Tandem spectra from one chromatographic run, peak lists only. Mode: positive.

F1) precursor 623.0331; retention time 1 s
623.032 915
558.017 324
541.009 119
540.006 999
477.990 401
475.993 228
455.986 171
413.973 126
393.972 236
331.955 136

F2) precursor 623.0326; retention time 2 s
623.030 874
558.019 317
540.006 999
477.988 419
475.994 239
455.985 231
415.972 123
413.975 149
393.969 222
331.954 139

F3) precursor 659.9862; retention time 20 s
444.054 89
296.064 231
281.094 144
280.089 999
271.964 120
221.018 600
219.082 82
214.004 85
191.077 82
104.110 367

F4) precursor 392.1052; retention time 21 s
281.102 50
280.090 480
266.058 52
240.133 44
230.106 54
222.020 115
221.018 999
196.001 42
181.060 42
104.109 162

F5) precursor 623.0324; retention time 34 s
623.031 999
558.017 344
541.010 141
540.006 983
477.991 460
475.995 230
455.984 232
415.976 202
413.977 146
393.967 267

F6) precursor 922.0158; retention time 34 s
922.011 999
909.278 32
565.940 27
442.002 29
310.147 27
296.065 55
281.109 38
280.089 114
250.018 29
221.018 53

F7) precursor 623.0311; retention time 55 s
623.032 953
558.015 345
541.012 136
540.006 999
477.988 417
475.994 251
455.987 221
415.974 168
413.976 139
393.973 266

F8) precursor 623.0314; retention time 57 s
623.031 976
558.015 285
541.008 124
540.006 999
477.990 412
475.994 212
455.989 219
415.969 140
413.975 122
393.968 207

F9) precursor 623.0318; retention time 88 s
623.031 912
558.019 339
540.006 999
477.989 408
475.993 241
455.986 219
415.974 141
413.976 158
393.970 241
331.954 140

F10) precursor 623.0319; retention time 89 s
623.032 946
558.016 362
541.010 139
540.006 999
477.989 436
475.992 255
455.986 205
415.969 159
413.977 184
393.972 237

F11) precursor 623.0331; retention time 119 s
623.031 913
558.018 330
541.009 122
540.005 999
477.990 437
475.993 250
455.988 216
415.968 143
413.978 161
393.970 256

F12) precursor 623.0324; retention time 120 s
623.033 897
558.017 280
540.004 999
477.988 364
475.994 203
455.988 191
415.973 174
413.974 159
393.970 246
351.961 114

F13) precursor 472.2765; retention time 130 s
286.051 86
215.141 74
199.110 87
187.108 999
185.110 83
182.080 80
173.087 76
171.113 159
157.134 147
153.099 100

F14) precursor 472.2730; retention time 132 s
311.058 67
229.147 79
217.124 81
188.106 129
187.109 999
185.132 362
171.110 69
157.138 194
157.112 65
153.092 103

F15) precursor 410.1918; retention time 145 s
265.125 198
265.099 220
229.113 212
202.087 117
183.111 176
183.089 138
137.080 189
136.076 999
120.080 125
119.051 112

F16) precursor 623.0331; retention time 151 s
623.031 999
558.016 368
540.006 991
477.989 455
475.991 220
455.987 209
415.971 181
413.980 171
393.970 300
331.956 133

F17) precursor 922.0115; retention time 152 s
922.014 999
790.001 31
677.979 17
644.014 15
566.004 18
565.977 15
302.142 19
302.070 67
301.075 221
160.095 16

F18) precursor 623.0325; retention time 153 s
623.034 905
558.018 326
540.006 999
477.990 386
475.996 218
455.987 198
415.973 145
413.977 169
393.969 224
331.953 125

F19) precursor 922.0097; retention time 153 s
922.018 999
789.994 21
677.956 14
632.241 12
303.076 27
302.078 42
302.042 12
301.075 240
287.090 13
204.073 14

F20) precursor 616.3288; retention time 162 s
385.205 72
286.136 154
247.125 120
229.117 118
215.117 145
214.118 999
197.090 105
187.107 89
187.072 104
186.123 240

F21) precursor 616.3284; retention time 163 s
313.184 105
304.150 99
296.158 115
286.140 145
229.115 179
215.128 172
214.121 999
197.092 269
187.073 175
186.120 253

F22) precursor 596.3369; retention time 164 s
382.210 198
354.212 141
312.171 216
311.171 836
254.149 347
254.122 120
226.158 119
215.139 999
212.105 215
183.112 307

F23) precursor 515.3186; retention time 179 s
286.139 198
272.124 131
244.118 110
232.127 219
227.173 278
226.117 292
215.101 131
199.182 999
187.109 149
172.069 293

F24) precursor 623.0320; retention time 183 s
623.032 999
558.016 371
541.006 149
540.005 965
477.987 413
475.993 248
455.990 240
415.972 159
413.975 167
393.972 254

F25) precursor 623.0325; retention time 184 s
623.032 909
558.015 346
540.006 999
477.990 378
475.993 246
455.985 231
415.972 176
413.975 175
393.970 243
331.952 144

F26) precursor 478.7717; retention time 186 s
453.289 104
325.185 328
263.138 105
227.121 160
226.116 582
218.119 126
217.118 999
215.139 223
199.108 218
129.102 269

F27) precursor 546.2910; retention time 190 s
350.168 201
217.129 154
215.132 215
204.106 167
203.102 999
201.122 252
198.127 172
197.128 670
169.138 203
120.086 162

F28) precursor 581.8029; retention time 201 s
346.126 80
341.213 256
328.114 105
227.154 141
226.154 542
215.139 237
188.147 114
187.144 999
129.099 209
116.072 97

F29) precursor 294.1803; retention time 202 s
264.143 189
263.138 999
244.171 43
226.158 172
209.134 36
170.064 37
166.085 139
129.100 398
120.079 129
98.094 43

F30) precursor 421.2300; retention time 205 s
421.233 999
321.144 729
308.103 418
243.098 444
221.058 335
201.126 546
146.981 468
133.065 296
123.042 367
120.080 361

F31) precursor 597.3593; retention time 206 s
413.235 128
316.187 110
230.159 147
229.155 999
226.154 50
213.155 44
185.090 128
183.150 47
157.136 122
157.100 112

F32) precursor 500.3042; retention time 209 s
230.161 100
229.155 999
215.138 167
215.116 95
183.148 75
173.126 67
159.079 136
157.103 60
131.079 86
120.082 91

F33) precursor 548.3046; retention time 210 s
263.138 81
235.108 294
226.159 48
217.081 75
216.142 126
215.139 999
208.115 67
207.111 527
199.183 64
120.081 98

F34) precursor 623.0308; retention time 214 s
623.032 954
558.017 336
540.006 999
477.987 418
475.994 204
455.987 185
415.975 137
413.978 176
393.969 231
331.952 131

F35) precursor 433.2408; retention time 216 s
264.143 224
263.138 999
217.127 134
187.107 135
175.125 139
170.057 134
155.083 146
143.122 312
129.103 153
120.080 146

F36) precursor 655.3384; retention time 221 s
489.296 106
488.284 255
330.166 156
264.144 102
263.138 608
227.163 117
226.155 500
215.138 293
188.145 100
187.144 999

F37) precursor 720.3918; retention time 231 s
371.227 121
350.170 321
350.133 125
264.142 140
263.139 999
258.144 359
201.124 295
185.093 204
173.129 223
157.098 187

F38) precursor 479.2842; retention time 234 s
245.185 217
235.110 223
217.099 473
207.112 666
201.126 313
183.119 158
173.129 723
173.089 190
120.081 999
105.069 158

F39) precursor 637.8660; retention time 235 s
326.245 346
229.157 81
228.183 121
227.175 999
213.161 102
200.187 109
199.183 463
199.151 164
171.148 116
136.077 106

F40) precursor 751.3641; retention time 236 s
429.233 116
359.201 286
358.197 999
323.132 192
295.144 408
267.151 108
243.131 293
228.108 115
227.103 639
199.109 227

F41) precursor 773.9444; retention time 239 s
516.299 109
499.291 90
498.287 288
481.281 131
480.276 425
464.267 84
463.269 293
462.266 999
338.255 41
337.251 149

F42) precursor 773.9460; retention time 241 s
516.298 109
499.290 85
498.288 290
481.280 132
480.276 428
464.267 87
463.269 300
462.266 999
338.254 40
337.251 148

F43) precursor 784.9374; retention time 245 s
539.281 303
538.281 998
520.272 200
502.260 135
498.285 253
481.282 110
480.276 348
463.270 270
462.267 999
337.250 167

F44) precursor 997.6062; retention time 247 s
498.289 199
482.310 298
480.276 390
464.298 419
463.270 297
462.266 999
446.288 457
429.280 151
428.278 574
410.269 382

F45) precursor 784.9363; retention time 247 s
539.285 307
538.281 999
520.270 193
502.256 96
498.286 203
481.280 119
480.277 369
463.270 283
462.265 994
337.252 172

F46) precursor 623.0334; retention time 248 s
623.032 892
558.018 314
540.007 999
477.990 367
475.992 187
455.989 184
415.972 136
413.977 142
393.969 206
331.955 126

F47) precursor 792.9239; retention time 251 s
538.277 150
500.211 90
498.292 178
481.284 122
480.276 423
464.261 103
463.270 320
462.267 999
338.249 73
337.251 157

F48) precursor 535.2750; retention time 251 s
502.257 153
500.214 126
484.247 131
480.277 96
464.271 96
463.271 359
462.267 999
337.252 329
319.240 94
148.005 153

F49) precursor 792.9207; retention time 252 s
554.242 63
538.278 121
500.220 107
498.292 143
481.284 90
480.280 308
464.265 83
463.271 261
462.265 999
337.251 224

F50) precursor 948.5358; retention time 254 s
480.278 263
464.260 173
463.268 363
462.267 999
428.273 97
410.270 64
338.257 71
337.253 246
319.242 73
126.020 65

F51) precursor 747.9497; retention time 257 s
498.287 219
481.280 119
480.277 388
464.284 112
463.270 290
462.265 999
446.290 244
428.277 154
337.252 185
335.234 109

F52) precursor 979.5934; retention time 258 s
498.288 180
481.280 110
480.278 348
464.292 131
463.270 287
462.266 999
446.290 221
428.279 94
410.267 60
337.251 168

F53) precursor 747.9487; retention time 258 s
498.289 218
481.275 101
480.277 450
464.276 136
463.269 280
462.268 999
446.289 226
428.277 178
337.249 173
335.235 106

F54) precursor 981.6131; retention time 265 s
518.309 124
498.287 164
481.277 95
480.275 371
464.264 79
463.269 286
462.265 999
428.276 145
412.286 81
337.251 206

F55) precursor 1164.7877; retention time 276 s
933.633 107
932.631 293
931.627 504
467.319 287
466.315 999
449.308 83
448.304 275
431.298 85
430.294 286
412.284 147

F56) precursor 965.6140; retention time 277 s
467.318 80
466.315 286
464.282 183
449.308 65
448.304 247
431.297 186
430.294 668
413.286 293
412.283 999
337.252 185

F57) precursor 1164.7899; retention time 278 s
933.625 71
932.632 171
931.630 288
468.316 110
467.317 370
466.314 999
448.304 377
431.295 168
430.294 370
412.282 302

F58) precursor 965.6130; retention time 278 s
467.318 80
466.314 292
464.281 183
449.307 68
448.304 256
431.297 187
430.293 659
413.286 296
412.283 999
337.251 187

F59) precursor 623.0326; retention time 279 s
623.031 999
558.018 335
541.009 138
540.005 982
477.989 363
475.992 223
455.987 176
415.974 133
413.978 142
393.970 188

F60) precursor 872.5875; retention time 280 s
466.314 142
448.304 156
431.297 143
430.293 506
414.290 44
413.286 283
412.283 999
338.255 62
337.251 240
319.242 52

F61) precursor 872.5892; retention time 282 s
466.313 107
448.303 119
431.298 122
430.293 456
414.288 43
413.286 303
412.283 999
338.254 70
337.251 268
319.240 60

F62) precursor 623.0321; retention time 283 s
623.031 999
558.016 311
541.011 122
540.006 963
477.990 338
475.996 222
455.987 204
413.977 115
393.969 199
331.954 112

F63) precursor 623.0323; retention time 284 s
623.032 999
558.018 338
541.009 151
540.006 985
477.988 370
475.993 215
455.988 178
415.972 143
413.976 134
393.968 204

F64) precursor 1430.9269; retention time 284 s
966.617 288
965.613 482
931.628 136
500.303 329
467.318 247
466.315 999
464.284 131
448.306 289
430.293 273
412.284 120

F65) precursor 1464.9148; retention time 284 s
966.618 495
965.617 796
501.308 237
500.303 720
482.293 261
467.319 297
466.316 999
464.283 285
448.304 279
430.294 260

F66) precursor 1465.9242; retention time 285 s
966.621 435
965.617 763
501.307 232
500.304 791
482.292 233
467.318 310
466.315 999
464.283 264
448.306 295
430.294 292

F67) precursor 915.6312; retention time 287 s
448.304 194
432.308 251
431.298 192
430.295 601
415.303 207
414.298 748
413.287 322
412.283 999
352.256 195
337.251 273

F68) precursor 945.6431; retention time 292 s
467.318 177
466.314 834
449.307 88
448.303 502
431.298 184
430.294 999
426.293 125
413.286 262
412.284 959
337.251 187

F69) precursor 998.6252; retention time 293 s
488.299 98
467.320 111
466.315 339
449.310 96
448.306 297
431.297 181
430.292 705
413.288 314
412.284 999
337.251 197

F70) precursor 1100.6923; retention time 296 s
467.321 71
466.319 199
449.305 55
448.306 222
431.296 191
430.293 584
428.315 55
413.285 283
412.283 999
337.252 196

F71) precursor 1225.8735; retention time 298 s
819.588 74
818.585 274
817.582 519
800.576 67
799.571 124
391.283 87
374.275 265
373.272 999
356.265 106
355.262 417

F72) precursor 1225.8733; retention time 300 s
818.589 91
817.582 161
800.579 36
799.571 62
391.283 67
375.273 39
374.276 268
373.272 999
356.265 112
355.262 490

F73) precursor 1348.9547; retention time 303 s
900.642 80
899.639 146
452.325 27
451.324 188
450.320 684
434.314 48
433.314 294
432.309 999
415.302 162
414.300 600

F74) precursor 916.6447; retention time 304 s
466.315 143
448.306 173
432.309 163
431.299 154
430.295 556
415.299 127
414.298 582
413.285 291
412.284 999
337.250 251

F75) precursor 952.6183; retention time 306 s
451.323 47
450.320 167
433.312 68
432.309 237
416.306 45
415.302 302
414.298 999
340.271 22
339.266 64
321.255 20

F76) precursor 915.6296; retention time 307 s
472.301 102
451.323 100
450.319 353
433.313 82
432.308 333
430.293 141
415.301 253
414.298 999
413.287 81
412.283 283

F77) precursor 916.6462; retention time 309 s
472.303 237
450.320 188
433.312 65
432.309 237
430.294 133
415.302 278
414.298 999
413.287 74
412.284 232
339.267 69

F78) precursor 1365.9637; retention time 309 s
899.638 67
466.316 211
451.323 278
450.321 999
448.305 62
433.314 99
432.309 323
430.295 70
415.301 90
414.298 323

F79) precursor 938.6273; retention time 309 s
490.319 254
489.315 959
488.297 724
473.306 301
472.302 999
432.314 89
431.311 100
415.305 117
414.301 280
413.302 165

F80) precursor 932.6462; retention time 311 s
488.299 285
466.318 300
448.304 198
432.310 145
431.299 248
430.292 556
414.298 407
413.288 283
412.282 999
337.251 181

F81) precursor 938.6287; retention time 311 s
490.309 85
489.302 379
488.296 999
473.304 64
472.301 224
432.307 42
430.291 44
415.305 40
414.301 138
412.287 62

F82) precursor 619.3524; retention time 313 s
558.018 330
540.007 999
477.989 385
475.991 226
455.989 209
444.313 211
443.311 759
415.974 161
413.976 130
393.974 169

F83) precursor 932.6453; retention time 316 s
488.299 220
487.302 156
466.311 261
448.304 197
431.297 210
430.295 624
414.296 255
413.289 324
412.282 999
337.251 171

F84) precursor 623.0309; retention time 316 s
623.032 999
558.018 325
540.006 888
477.989 390
475.991 215
455.990 188
415.972 147
413.978 148
393.973 217
331.955 135

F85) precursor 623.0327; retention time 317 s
623.032 922
558.013 326
541.006 137
540.005 999
477.988 367
475.997 248
455.986 203
415.969 122
413.978 150
393.970 213

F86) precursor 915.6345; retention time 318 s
466.311 161
450.320 166
432.309 281
431.297 209
430.296 519
415.296 275
414.298 978
413.289 319
412.283 999
337.252 251

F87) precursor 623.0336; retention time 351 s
623.032 999
558.020 307
540.005 999
477.991 366
475.992 218
455.987 171
415.970 134
413.977 113
393.972 218
331.954 118

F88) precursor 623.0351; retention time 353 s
623.032 992
558.015 336
540.006 999
477.989 300
475.995 252
455.986 237
415.975 126
413.975 183
393.966 250
331.954 134

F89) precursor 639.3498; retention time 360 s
639.347 939
465.336 207
464.312 322
463.318 999
419.329 190
313.219 131
217.034 168
203.178 159
199.023 813
165.091 140

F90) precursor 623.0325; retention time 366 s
623.031 877
558.016 364
541.010 118
540.004 999
477.987 383
475.990 212
455.985 243
415.968 150
413.974 146
393.972 259

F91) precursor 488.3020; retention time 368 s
488.299 999
471.300 52
470.286 108
446.262 54
445.257 205
444.258 58
443.258 179
413.266 64
176.992 129
161.134 50

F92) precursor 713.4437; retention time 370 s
713.445 999
445.309 7
389.224 6
278.221 11
277.215 8
234.172 6
184.076 19
178.111 5
165.091 7
107.084 6

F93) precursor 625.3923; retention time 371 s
625.391 999
623.031 263
622.029 955
558.024 45
541.003 36
540.005 132
478.000 59
475.997 44
455.981 44
393.969 46

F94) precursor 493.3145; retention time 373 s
493.317 431
435.232 39
425.343 46
240.098 230
185.073 71
184.073 999
181.026 238
124.997 90
104.107 279
98.986 37

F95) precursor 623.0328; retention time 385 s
623.029 962
558.015 386
541.003 154
540.004 999
477.988 470
475.995 269
455.991 266
415.970 168
393.968 213
331.952 200

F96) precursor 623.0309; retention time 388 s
623.027 999
558.017 343
541.011 143
540.002 943
477.989 421
475.994 236
455.985 271
415.969 159
413.976 144
393.973 221

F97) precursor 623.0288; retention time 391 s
623.033 693
558.016 267
540.008 999
477.989 327
475.989 168
455.990 180
413.973 138
393.972 182
331.953 147
165.089 191

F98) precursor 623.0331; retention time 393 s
623.031 999
558.015 379
541.010 134
540.007 967
477.988 434
475.993 161
455.985 260
415.970 153
413.974 149
393.967 258

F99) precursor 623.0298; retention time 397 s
623.032 889
558.018 317
541.009 120
540.003 999
477.985 354
475.994 165
455.986 172
415.971 135
413.978 125
393.967 212

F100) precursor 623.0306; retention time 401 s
623.034 999
558.016 307
540.007 982
477.994 421
475.987 179
455.989 166
415.971 168
413.978 195
393.974 290
331.953 197

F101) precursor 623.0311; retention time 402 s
623.030 999
558.018 357
540.004 843
477.990 427
475.996 258
455.986 180
415.972 138
413.979 142
393.971 205
331.954 139

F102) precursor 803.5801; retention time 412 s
749.500 44
625.510 90
495.334 65
494.329 253
493.327 672
334.241 196
333.239 865
331.221 79
184.073 999
146.983 146

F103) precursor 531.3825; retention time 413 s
531.384 999
529.370 30
511.336 22
494.336 28
494.297 19
493.333 329
493.269 80
171.110 19
161.081 23
159.118 18

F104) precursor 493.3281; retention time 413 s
493.329 999
491.316 49
380.915 40
224.160 39
184.071 246
184.028 49
161.124 62
143.085 42
140.073 64
140.044 43

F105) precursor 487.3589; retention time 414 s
487.359 999
485.326 49
470.296 41
461.332 23
413.253 59
401.292 24
308.137 27
251.179 42
237.101 37
184.076 44

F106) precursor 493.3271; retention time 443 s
493.327 999
480.256 20
466.230 18
437.263 28
436.264 54
436.196 15
421.241 16
415.273 14
184.072 41
104.111 16

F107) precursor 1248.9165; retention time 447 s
810.593 162
809.587 454
808.582 999
806.557 52
805.555 162
804.550 160
750.508 55
749.510 127
625.512 42
184.075 57

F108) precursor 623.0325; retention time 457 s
623.034 999
558.022 314
540.005 992
477.991 454
475.991 227
455.986 198
415.973 146
413.974 134
393.969 170
351.959 139

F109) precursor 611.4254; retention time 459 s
611.424 999
609.273 43
552.222 58
550.244 48
328.227 216
327.223 715
327.134 46
326.999 42
283.259 38
201.074 58

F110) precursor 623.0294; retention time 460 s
623.032 999
558.014 400
540.001 933
477.989 444
475.988 201
455.984 242
415.978 192
413.980 203
393.966 317
331.952 173

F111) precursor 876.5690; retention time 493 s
810.594 172
809.576 330
808.590 765
806.561 226
750.506 210
749.510 516
626.523 196
625.514 548
623.501 178
146.982 999

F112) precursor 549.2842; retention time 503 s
549.282 999
521.259 86
521.213 30
476.258 61
476.224 32
447.223 42
321.138 27
209.134 29

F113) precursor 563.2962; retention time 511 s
563.297 999
536.279 55
535.268 204
521.255 19
503.238 33
489.243 17
477.247 25
476.252 25
476.214 20
475.248 35

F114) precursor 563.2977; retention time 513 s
563.301 999
536.276 114
536.169 15
535.272 169
507.279 16
506.232 25
504.235 19
503.234 21
489.223 29
476.258 23

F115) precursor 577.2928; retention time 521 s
577.288 999
550.287 67
549.243 110
537.277 58
536.270 184
535.268 827
504.250 96
503.222 119
489.230 119
489.193 69

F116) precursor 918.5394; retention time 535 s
783.568 449
782.565 999
782.472 167
724.501 160
723.492 366
723.430 147
600.506 107
599.496 306
577.522 136
146.981 452

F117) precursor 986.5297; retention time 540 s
808.585 62
784.571 123
783.572 498
783.456 62
782.563 999
724.501 121
723.484 243
600.498 72
599.490 128
146.982 335

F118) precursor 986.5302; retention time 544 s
784.576 155
783.582 450
782.568 999
780.556 80
724.508 100
723.492 338
600.491 78
599.501 225
578.512 77
146.981 185

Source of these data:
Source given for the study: animalia
Instrument: maXis
Preparation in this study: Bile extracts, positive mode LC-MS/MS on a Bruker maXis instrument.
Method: positive mode LC-MS/MS, maXis
Material: bile
Study: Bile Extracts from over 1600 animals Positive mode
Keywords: Bile Acids, Animals, Bile Salts
